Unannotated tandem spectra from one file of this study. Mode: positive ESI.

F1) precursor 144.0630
strong (>30%): 51.538 53.581 71.809 102.192 105.441 107.221 127.087 133.532

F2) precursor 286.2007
strong (>30%): 139.005 174.961 195.084 195.101
medium (5-30%): 69.945 70.039 85.028 129.010 194.117 195.138

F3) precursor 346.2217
strong (>30%): 195.087 217.037
medium (5-30%): 69.946 194.117 195.137
weak (<5%): 60.081 71.049 133.045 195.997 213.146

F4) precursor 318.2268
strong (>30%): 195.086
medium (5-30%): 64.995 69.903 194.118 195.102
weak (<5%): 52.078 59.071 100.873 175.974 187.236

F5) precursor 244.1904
strong (>30%): 105.034 194.118 220.992
medium (5-30%): 75.026 77.939 80.946 116.966 195.106 195.138 195.996

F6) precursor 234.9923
strong (>30%): 55.935 105.034 167.987 179.107 181.966 211.977 229.987
medium (5-30%): 57.070 194.118 199.977

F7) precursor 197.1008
strong (>30%): 95.060 195.088
medium (5-30%): 85.028 179.089

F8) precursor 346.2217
strong (>30%): 217.038
medium (5-30%): 69.948 194.118 195.103 329.211
weak (<5%): 122.015 124.167 195.120 195.138 329.072

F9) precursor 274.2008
strong (>30%): 207.066
medium (5-30%): 159.044 177.055 194.118 195.139
weak (<5%): 75.026 195.070 195.106 196.091

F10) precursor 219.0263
strong (>30%): 203.143
medium (5-30%): 84.081 85.040 195.087

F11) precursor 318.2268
strong (>30%): 69.034 97.135 99.044 125.096 194.118 195.104 195.138 196.091

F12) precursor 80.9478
strong (>30%): 53.039 70.241 71.142
medium (5-30%): 53.097 53.288 53.839 68.456 69.135 70.752 71.020
